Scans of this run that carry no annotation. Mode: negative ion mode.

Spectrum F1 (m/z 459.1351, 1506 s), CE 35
STRONG: [341.1104, 413.2760, 415.1896, 440.8568]
WEAK: [265.9148, 281.1984, 321.2142, 339.2169, 344.4242, 371.0203, 383.1010, 423.4125, 430.4533, 441.4738]

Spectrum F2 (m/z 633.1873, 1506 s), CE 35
STRONG: [601.1815]
WEAK: [411.1397, 429.0779, 471.1673, 525.3304, 615.2784]

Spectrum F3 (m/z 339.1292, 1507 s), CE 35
STRONG: [207.1347, 279.1073]
WEAK: [161.0363, 233.1123, 293.1274, 295.2227, 297.2242, 321.2385]

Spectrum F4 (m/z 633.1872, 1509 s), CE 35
STRONG: [601.1738]
WEAK: [317.0067, 377.1197, 411.2485, 429.1332, 471.1673, 525.2891, 569.0172, 615.0064]

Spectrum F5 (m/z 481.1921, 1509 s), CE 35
STRONG: [212.9233, 300.0497, 325.0946, 349.1894, 363.1202, 396.8481, 421.4035, 463.2183]
WEAK: [270.8212, 332.1736, 391.1057, 435.2994, 437.1262, 457.3964]

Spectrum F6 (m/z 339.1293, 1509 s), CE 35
STRONG: [207.1189, 293.0864]
WEAK: [160.9774, 279.1852, 295.1370, 297.1399, 321.1803]

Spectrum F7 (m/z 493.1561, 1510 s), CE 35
STRONG: [311.9606, 331.1871, 337.0557, 344.7841, 373.0854, 433.2681, 434.8805, 439.1325, 447.2191, 475.1263]
WEAK: [237.1901, 250.8077, 395.2168, 449.2439]

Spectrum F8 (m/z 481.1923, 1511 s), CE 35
STRONG: [317.3813, 325.2131, 363.0522, 383.0119, 435.2595, 437.1563, 445.4013]
WEAK: [172.1423, 343.1083, 349.3667, 357.7007, 363.8104, 393.4368, 405.4036]

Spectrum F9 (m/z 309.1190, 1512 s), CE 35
STRONG: [100.9403, 129.0337, 147.1252, 186.0791, 291.1886]
WEAK: [112.9591, 118.8933, 161.0919, 178.9673, 248.9921, 263.1061, 265.1463, 273.2505, 278.9760]

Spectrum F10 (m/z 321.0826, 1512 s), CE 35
STRONG: [261.1549]
WEAK: [156.9902]

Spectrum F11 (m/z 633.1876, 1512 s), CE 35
STRONG: [601.2388]
WEAK: [329.2015, 411.2166, 429.3527, 452.1746, 471.1362, 503.4257, 568.9860]

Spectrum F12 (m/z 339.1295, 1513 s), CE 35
STRONG: [207.1427, 279.0405, 293.1615]
WEAK: [100.9612, 161.0197, 274.9687, 295.0103, 297.0857, 321.1553]

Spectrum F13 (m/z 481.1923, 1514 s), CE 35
STRONG: [178.9818, 231.0916, 273.0689, 325.1218, 339.2806, 363.2055, 435.0340, 437.0487, 463.2296]
WEAK: [174.9393, 191.1391, 217.9858, 299.9684, 393.3950]

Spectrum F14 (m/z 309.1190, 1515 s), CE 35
STRONG: [100.9675, 128.9547, 146.9917, 186.1331, 291.1654]
WEAK: [113.0342, 119.0583, 125.0557, 142.9938, 161.0863, 189.1257, 249.1522, 265.1613, 279.3263]

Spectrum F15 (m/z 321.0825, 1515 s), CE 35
STRONG: [261.0695]
WEAK: [274.9752]

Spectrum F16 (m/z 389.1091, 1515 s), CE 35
STRONG: [343.1153, 344.8528, 370.9090]
WEAK: [119.0965, 142.8645, 153.1821, 154.9564, 167.9920, 209.0229, 225.1062, 226.0370, 227.0219, 327.3890, 341.2497]

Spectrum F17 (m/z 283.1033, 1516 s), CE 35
STRONG: [237.1500, 239.1658, 268.0651]
WEAK: [103.0487, 151.1678, 190.8746, 195.0991, 226.8828, 240.2953, 249.1690, 255.0732, 265.3064, 266.9182]

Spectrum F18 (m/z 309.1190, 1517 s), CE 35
STRONG: [129.0211, 147.0373, 185.9880, 291.2486]
WEAK: [100.9043, 113.0302, 119.0132, 125.0508, 142.9063, 160.9863, 201.1160, 249.1141, 265.1187, 273.1105]

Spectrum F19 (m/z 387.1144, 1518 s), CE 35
STRONG: [113.0898, 143.0782, 224.9704, 227.1645, 343.1324, 346.3204, 371.0565]
WEAK: [119.0333, 208.9792, 270.8971, 273.2658, 329.1840, 342.1591, 345.0004]

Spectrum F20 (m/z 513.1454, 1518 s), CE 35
STRONG: [381.0788, 453.2071]
WEAK: [321.1317, 332.2990, 395.1736, 435.2616, 471.1257]

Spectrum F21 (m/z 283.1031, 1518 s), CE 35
STRONG: [237.1220, 268.1407]
WEAK: [134.9960, 148.8983, 163.0837, 179.9615, 184.1304, 191.1129, 199.2300, 208.9776, 211.1373, 238.8359, 255.1580, 265.0242]

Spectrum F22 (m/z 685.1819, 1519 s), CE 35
STRONG: [581.2391, 667.1795, 668.2541]
WEAK: [217.1333, 303.0372, 345.0112, 363.0764, 521.2064, 522.3062, 539.2321, 567.8536, 582.2239, 625.4344, 626.2913]

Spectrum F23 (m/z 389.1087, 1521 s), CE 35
STRONG: [112.9343, 118.9427, 142.9373, 208.9960, 227.0879, 313.0598, 343.0306, 345.2693, 370.1108, 371.1434]
WEAK: [130.9033, 225.0215, 288.2074, 341.2154]

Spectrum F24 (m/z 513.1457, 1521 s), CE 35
STRONG: [435.1819, 453.1656]
WEAK: [207.1470, 321.0989, 381.1536, 471.2433]

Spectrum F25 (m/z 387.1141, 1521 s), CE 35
STRONG: [224.9724, 341.1979]
WEAK: [153.0524, 197.0267, 267.0485]

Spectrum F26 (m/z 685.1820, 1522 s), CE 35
STRONG: [582.1779, 625.3552, 626.1280, 667.2219, 668.1967]
WEAK: [217.1101, 303.1253, 321.1954, 345.0771, 521.2711, 522.2070, 539.1244, 539.9759, 581.0854]

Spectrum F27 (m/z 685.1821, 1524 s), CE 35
STRONG: [521.1729, 581.2722, 625.2194, 667.0760]
WEAK: [303.2264, 321.0729, 345.0886, 362.9965, 437.1467, 539.1618]

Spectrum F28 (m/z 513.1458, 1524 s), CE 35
STRONG: [381.0895, 453.0978]
WEAK: [207.1326, 321.0755, 363.1579, 392.8686, 435.3417, 471.0550]

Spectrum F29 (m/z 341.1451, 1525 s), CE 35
STRONG: [295.1667]
WEAK: [178.9713]

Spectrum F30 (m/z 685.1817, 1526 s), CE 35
STRONG: [521.1841, 581.1976, 625.1636, 667.2011]
WEAK: [303.1028, 321.1324, 345.1155, 363.0178, 479.1569, 539.0853]

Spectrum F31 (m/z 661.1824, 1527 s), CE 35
STRONG: [471.2065, 513.3317, 585.3161, 629.2700, 643.2573]
WEAK: [411.3181, 435.1445, 453.2267, 495.2559, 567.1959, 601.2140, 619.3543, 625.3407]

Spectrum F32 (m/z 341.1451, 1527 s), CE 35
STRONG: [295.1141]
WEAK: [143.0680, 178.9836, 323.0311]

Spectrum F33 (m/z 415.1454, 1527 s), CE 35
STRONG: [369.1524]

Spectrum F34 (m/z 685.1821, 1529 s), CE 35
STRONG: [521.1398, 581.1935, 625.2640, 667.1417]
WEAK: [217.1510, 303.1262, 321.0914, 345.0622, 363.0850, 479.1072, 539.1652]

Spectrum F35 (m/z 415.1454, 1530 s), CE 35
STRONG: [369.1561]

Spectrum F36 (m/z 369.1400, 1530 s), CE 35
STRONG: [237.1577]
WEAK: [124.9698, 161.0369, 233.1009, 293.0182, 323.0884]

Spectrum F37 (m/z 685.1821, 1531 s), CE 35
STRONG: [521.1553, 625.0889, 626.2192, 667.0822, 668.1150]
WEAK: [217.0338, 302.9841, 321.0736, 345.0529, 363.0295, 522.2337, 539.2297, 581.2108, 582.2249]

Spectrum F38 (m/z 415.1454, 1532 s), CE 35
STRONG: [369.2650]

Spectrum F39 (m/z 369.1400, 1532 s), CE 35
STRONG: [237.0605]
WEAK: [124.8987, 160.9957, 233.1620, 293.0999]

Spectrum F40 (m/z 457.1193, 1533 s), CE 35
STRONG: [341.1963]
WEAK: [359.2568, 411.2186, 439.2921]

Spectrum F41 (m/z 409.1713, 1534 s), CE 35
STRONG: [363.1770]
WEAK: [178.9198]

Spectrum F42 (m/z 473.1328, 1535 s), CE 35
STRONG: [279.1442, 455.2509]
WEAK: [156.9825, 375.2250, 413.2488, 426.7746, 427.3902, 437.0911]

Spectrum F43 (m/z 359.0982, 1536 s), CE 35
STRONG: [113.0029, 134.9726, 179.0569, 197.0370, 315.1354]
WEAK: [118.9139, 130.9785, 142.9192, 202.1979, 228.0962, 297.2049, 298.1247, 317.3363, 341.2264]

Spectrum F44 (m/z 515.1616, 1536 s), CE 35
STRONG: [455.1864, 473.2218, 483.1223]
WEAK: [150.9948, 265.1164, 283.1866, 325.0425, 379.2385, 397.2610, 399.0349, 468.9500, 471.4288, 485.2579, 497.3002]

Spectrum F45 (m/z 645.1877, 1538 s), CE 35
STRONG: [513.1691, 567.1812, 585.2578]
WEAK: [435.1201, 453.1229, 603.1542]

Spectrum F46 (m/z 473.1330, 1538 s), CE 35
STRONG: [279.1205, 455.1157]
WEAK: [156.9623, 174.9250, 261.1532, 375.1281, 389.1324, 413.1679, 427.0631, 437.1457]

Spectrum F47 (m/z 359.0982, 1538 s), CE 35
STRONG: [113.0020, 118.9483, 179.0555, 197.0384]
WEAK: [135.0547, 137.0319, 143.0086, 313.2136, 315.2596, 341.1233]

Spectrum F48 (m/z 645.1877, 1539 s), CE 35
STRONG: [513.1518, 514.1932, 568.2675, 585.3716, 586.3436]
WEAK: [380.9982, 382.2428, 435.1881, 453.1522, 454.1352, 525.1064, 567.1625, 603.3578, 604.3162]

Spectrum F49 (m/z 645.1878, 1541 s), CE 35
STRONG: [513.1922, 567.2747, 585.1898]
WEAK: [435.1669, 453.2469, 603.2075]

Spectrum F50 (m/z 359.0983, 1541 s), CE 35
STRONG: [118.8891, 179.1035, 196.9703]
WEAK: [112.9416, 130.9433, 143.0910, 152.8990, 227.8790, 313.2831, 315.1217, 341.0290]

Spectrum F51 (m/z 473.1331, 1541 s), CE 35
STRONG: [279.1274, 455.2468]
WEAK: [156.9281, 175.0321, 341.1302, 375.1703, 413.2537, 427.1079, 437.2388]

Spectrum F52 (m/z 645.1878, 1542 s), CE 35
STRONG: [513.1530, 514.2145, 568.3316, 585.2764, 586.2402]
WEAK: [435.2422, 453.2900, 454.2906, 525.8307, 567.1977, 604.2017, 614.2737]

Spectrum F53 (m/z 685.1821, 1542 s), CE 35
STRONG: [523.1235, 668.1837, 669.2001]
WEAK: [303.2413, 305.0231, 321.0356, 345.9792, 521.1634, 522.0112, 541.2016, 582.1343, 583.2497, 626.0912, 627.2515]

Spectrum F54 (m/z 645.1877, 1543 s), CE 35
STRONG: [513.1832, 567.1852, 585.1726]
WEAK: [435.0797, 453.2350, 603.1660, 613.1683]

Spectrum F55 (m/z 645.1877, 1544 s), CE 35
STRONG: [513.1011, 514.2269, 568.2211, 585.2376, 586.3041]
WEAK: [435.1414, 453.1816, 454.2203, 544.1912, 567.2385, 604.1967, 613.2739]

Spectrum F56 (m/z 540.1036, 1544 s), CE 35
STRONG: [341.2809, 375.1141, 411.0816, 452.2271, 470.2037, 486.0847, 504.1163, 522.1085]
WEAK: [254.1432, 323.1217, 383.3116, 460.1793, 471.3196, 521.1280]

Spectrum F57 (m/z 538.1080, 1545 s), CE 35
STRONG: [341.1943, 409.1848, 452.2001, 470.2911, 502.1274, 504.2376, 520.1146]
WEAK: [254.1028, 323.1672, 373.1619, 375.1463, 383.2704, 484.0974, 486.1820]

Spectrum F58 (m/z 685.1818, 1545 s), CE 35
STRONG: [522.0428, 668.1295, 669.1315]
WEAK: [303.0381, 345.1326, 346.1552, 521.2027, 523.1533, 540.0419, 541.0615, 582.1796, 583.1454, 626.2360, 627.2554]

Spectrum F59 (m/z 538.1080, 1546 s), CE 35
STRONG: [341.1353, 409.1545, 452.1838, 470.2410, 502.1913, 519.9985]
WEAK: [254.1548, 323.1596, 373.0840, 375.1767, 383.0861, 484.1672, 486.1682, 504.3235]

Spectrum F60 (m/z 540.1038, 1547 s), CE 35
STRONG: [341.1356, 375.1215, 411.0861, 452.2802, 470.1522, 486.0898, 504.1380, 522.2344]
WEAK: [254.1315, 323.1009, 383.1807, 439.0818, 471.2360, 521.2991]

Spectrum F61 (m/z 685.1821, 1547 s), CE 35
STRONG: [668.2058, 669.0557]
WEAK: [321.0688, 520.9985, 522.0433, 523.2554, 540.0767, 541.2292, 582.1058, 583.2092, 626.1097, 626.7974, 627.4158, 651.4451]

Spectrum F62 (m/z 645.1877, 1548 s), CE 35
STRONG: [415.1619, 586.4105, 587.2832, 605.1845, 615.2208]
WEAK: [265.0094, 397.2209, 514.2897, 515.3089, 529.0914, 555.2919, 568.2837, 569.2696, 573.2099]

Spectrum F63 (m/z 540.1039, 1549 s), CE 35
STRONG: [341.1707, 375.2758, 411.1207, 452.2333, 470.2297, 486.1500, 504.1763, 521.2598, 522.1641]
WEAK: [254.0878, 323.1328, 383.0952, 471.1931, 503.2289]

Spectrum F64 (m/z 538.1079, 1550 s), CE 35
STRONG: [341.1397, 409.1414, 452.1857, 470.1751, 502.1971, 504.2928, 520.1790]
WEAK: [254.1603, 323.1810, 373.2317, 375.1456, 383.2066, 484.1696, 486.1718]

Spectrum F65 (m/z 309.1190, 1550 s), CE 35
STRONG: [128.9763, 146.9772]
WEAK: [100.9931, 112.9258, 118.9630, 161.0110, 249.0480, 263.0830, 272.2575, 291.1281]

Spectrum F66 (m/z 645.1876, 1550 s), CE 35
STRONG: [415.1495, 586.2242, 587.2205, 605.2335, 615.3614]
WEAK: [265.0918, 283.1877, 379.1259, 397.2648, 514.2570, 529.1698, 555.2804, 568.1060, 573.2780]

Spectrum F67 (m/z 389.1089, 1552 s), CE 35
STRONG: [119.0107, 131.0815, 197.1224, 209.0852, 227.1146, 343.1205, 345.1802]
WEAK: [113.1541, 143.1352, 193.0071, 198.0032, 226.2278, 342.2519, 371.1679]

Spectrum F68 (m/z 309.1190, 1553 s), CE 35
STRONG: [128.9661, 147.0098]
WEAK: [100.9761, 112.8446, 118.9615, 143.0473, 161.0250, 201.1343, 263.0604, 265.1330, 273.2423, 291.1880]

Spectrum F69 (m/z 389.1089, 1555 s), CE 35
STRONG: [112.9864, 118.9779, 143.0893, 209.0339, 225.1826, 227.0592, 343.4137, 371.2002]
WEAK: [131.0369, 148.9691, 153.0388, 154.0556, 268.0348, 345.1577]

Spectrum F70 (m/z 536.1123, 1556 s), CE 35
STRONG: [341.1218, 373.1353, 407.0715, 452.1385, 470.2238, 502.3098, 518.1137]
WEAK: [254.1044, 323.2551, 383.2273, 426.2558, 461.1053, 466.1082, 484.2808]

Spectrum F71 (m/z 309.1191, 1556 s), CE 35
STRONG: [128.9751, 147.0432, 291.1692]
WEAK: [101.0052, 112.9416, 118.9133, 131.0339, 143.0318, 161.0277, 178.8714, 249.2095, 255.0673, 263.0746, 273.1120]

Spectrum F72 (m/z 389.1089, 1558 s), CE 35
STRONG: [113.0795, 118.9520, 142.9431, 153.0836, 153.9724, 225.0898, 226.0321, 227.0797, 343.1687, 345.2782, 371.0910]
WEAK: [155.1228, 209.0517, 342.2849]

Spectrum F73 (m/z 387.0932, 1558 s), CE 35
STRONG: [153.1006, 197.0946, 225.0571, 267.0280, 341.0539]
WEAK: [123.0687, 137.9124, 182.1443, 297.1376, 327.0395]

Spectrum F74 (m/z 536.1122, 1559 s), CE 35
STRONG: [341.0908, 373.1974, 407.1089, 452.2331, 470.1478, 484.2036, 502.1942, 518.1605]
WEAK: [197.1365, 254.1254, 323.1600, 383.0410, 426.2486, 435.1880]

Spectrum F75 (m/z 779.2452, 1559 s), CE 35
STRONG: [547.1978, 719.2666, 737.2384, 747.3045]
WEAK: [283.0793, 317.1534, 397.2615, 415.0641, 529.2077, 643.4658, 661.2473, 687.0601, 705.0752, 761.3098]

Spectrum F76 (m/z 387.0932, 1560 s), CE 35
STRONG: [153.0630, 197.0484, 225.0229, 267.0295, 341.2162]
WEAK: [122.9658, 138.0740, 163.0298, 327.1456]

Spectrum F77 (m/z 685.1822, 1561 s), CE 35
STRONG: [667.1148]
WEAK: [303.1052, 321.0724, 345.0064, 363.0353, 521.2089, 539.1188, 581.1162, 625.1906]

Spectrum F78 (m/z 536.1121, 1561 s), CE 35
STRONG: [341.2614, 373.0884, 452.2845, 470.2200, 484.1896, 502.2253, 518.1418]
WEAK: [254.0951, 323.1882, 383.2379, 395.0787, 407.1122, 435.3024, 458.2042]

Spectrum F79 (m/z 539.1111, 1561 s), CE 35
STRONG: [341.1580, 409.2086, 452.2022, 470.1957, 471.2359, 502.1776, 504.1732, 520.1458, 521.1613]
WEAK: [254.0910, 331.2175, 373.1611, 375.1399, 503.2690]

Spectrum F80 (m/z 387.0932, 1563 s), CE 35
STRONG: [153.0642, 197.0287, 224.9897, 267.0182, 341.0674]
WEAK: [122.9252, 137.9735, 327.0642]

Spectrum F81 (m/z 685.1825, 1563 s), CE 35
STRONG: [667.1933]
WEAK: [303.1660, 320.9868, 521.0490, 539.1588, 581.2209, 625.1548]

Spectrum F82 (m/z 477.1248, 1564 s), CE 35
STRONG: [277.1001, 318.9680, 337.1458, 459.2427]
WEAK: [139.0234, 156.9920, 160.8835, 175.1055, 216.9473, 287.2443, 301.0117, 417.1494, 430.9397, 441.1474]

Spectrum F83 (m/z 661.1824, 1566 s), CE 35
STRONG: [471.2051, 585.2264, 629.1898, 643.2520]
WEAK: [411.2325, 435.2580, 453.3062, 495.2954, 513.1934, 525.2209, 567.2125, 601.1577, 619.3096]

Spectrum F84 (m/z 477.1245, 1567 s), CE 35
STRONG: [277.1054, 301.0690, 319.1077, 337.1671, 459.2594]
WEAK: [156.9996, 161.1245, 174.9425, 217.0563, 259.2075, 287.2232, 415.1273, 417.1504, 427.1607]

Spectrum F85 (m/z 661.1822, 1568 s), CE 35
STRONG: [471.1727, 585.2129, 629.1723, 643.1948]
WEAK: [411.2449, 453.3203, 495.2037, 513.1724, 567.1290, 569.2585, 601.2844, 619.2817]

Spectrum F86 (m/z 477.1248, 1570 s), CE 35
STRONG: [175.0231, 277.0959, 319.0119, 337.1542, 417.1993, 459.2888]
WEAK: [139.0485, 156.9763, 161.0667, 217.1268, 287.1878, 301.1961, 427.2655, 458.5432]

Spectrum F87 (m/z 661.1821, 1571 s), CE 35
STRONG: [471.1963, 585.2628, 629.2230, 643.2214]
WEAK: [411.1611, 453.1127, 495.1445, 513.2519, 567.2745, 601.2584, 619.3155]

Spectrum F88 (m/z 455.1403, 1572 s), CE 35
STRONG: [339.2219]
WEAK: [218.1604, 218.9711, 305.1895, 333.1190, 341.1591, 363.1703, 367.2861, 382.9940, 387.0215, 409.2017, 411.0763, 437.2027]

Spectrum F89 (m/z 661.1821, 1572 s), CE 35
STRONG: [471.3130, 472.1904, 473.1387, 586.2701, 587.1408, 630.3120, 631.2327, 644.0983, 645.2340]
WEAK: [514.2761, 515.2501, 620.2376, 621.2861, 629.4061]

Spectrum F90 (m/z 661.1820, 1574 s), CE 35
STRONG: [471.2634, 472.2022, 473.2942, 586.2426, 587.2433, 630.1176, 631.1647, 644.1888]
WEAK: [514.1898, 515.1564, 568.1653, 603.2766, 621.2708, 645.2394]

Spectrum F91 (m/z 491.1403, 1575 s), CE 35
STRONG: [473.2359]
WEAK: [327.0491, 337.0531, 357.1183, 374.9024, 397.0844, 444.9689, 447.4648]

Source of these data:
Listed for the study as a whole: Petroselinum crispum, blank sample
Instrument: LTQ-FT (Thermo Fisher Scientific)
This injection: organism: Petroselinum crispum; tissue: shoot; cultivar: Paramount
Project: LC-MS analysis of parsley
Repository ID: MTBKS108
